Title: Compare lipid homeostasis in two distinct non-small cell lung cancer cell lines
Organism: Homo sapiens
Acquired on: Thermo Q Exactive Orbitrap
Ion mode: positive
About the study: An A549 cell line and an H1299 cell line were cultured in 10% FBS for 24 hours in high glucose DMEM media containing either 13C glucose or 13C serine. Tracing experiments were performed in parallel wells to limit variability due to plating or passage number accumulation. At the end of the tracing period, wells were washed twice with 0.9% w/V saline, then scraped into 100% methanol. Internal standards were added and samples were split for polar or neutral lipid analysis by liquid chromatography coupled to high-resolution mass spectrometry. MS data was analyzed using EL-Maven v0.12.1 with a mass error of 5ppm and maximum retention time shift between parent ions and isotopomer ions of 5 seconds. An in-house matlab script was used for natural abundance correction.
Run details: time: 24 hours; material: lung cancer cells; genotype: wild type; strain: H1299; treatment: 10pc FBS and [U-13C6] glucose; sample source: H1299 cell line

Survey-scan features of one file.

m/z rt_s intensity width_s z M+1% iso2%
898.7876 938 3.3e5 41 - - -
898.7094 939 4.1e5 14 - - -
839.7816 939 3.2e5 7 - - -
871.7446 939 1.8e6 13 1 53 28
676.6484 939 5.3e5 6 - - -
900.7160 939 3.0e5 15 - - -
636.6566 940 2.8e6 6 - - -
870.7401 940 2.0e6 12 - - -
628.5515 940 7.3e5 15 1 47 -
843.8257 940 7.0e5 23 - - -
684.6585 940 4.2e5 6 - - -
673.6207 940 4.1e5 5 - - -
662.6760 941 2.9e6 6 1 62 87
636.6395 941 2.7e6 5 - - -
660.6692 941 2.5e6 6 1 66 -
644.6657 941 2.3e6 6 1 63 -
646.6725 941 2.2e6 6 1 53 68
642.6587 941 1.9e6 6 1 65 -
666.6894 941 1.9e6 6 1 47 56
658.6626 941 1.6e6 6 - - -
640.6522 941 1.4e6 5 - - -
659.6658 941 1.2e6 6 - - -
656.6573 941 1.0e6 5 - - -
641.6553 941 9.7e5 6 - - -
650.6858 941 9.0e5 6 1 47 51
657.6596 941 8.5e5 6 - - -
842.7194 941 8.4e5 8 - - -
674.6242 941 7.5e5 5 1 50 75
670.7028 941 5.7e5 6 1 65 82
674.7160 941 5.4e5 5 1 63 70
686.6647 941 4.1e5 5 1 64 69
682.6513 941 3.9e5 6 1 71 -
653.6957 941 3.2e5 6 - - -
638.6463 941 1.1e6 5 1 64 -
670.6110 942 7.7e5 6 1 52 71
678.7296 942 3.0e5 6 - - -
841.7160 942 1.3e6 9 - - -
862.8894 942 1.1e6 23 - - -
637.6428 942 7.0e5 3 - - -
828.6849 942 6.5e5 12 1 55 -
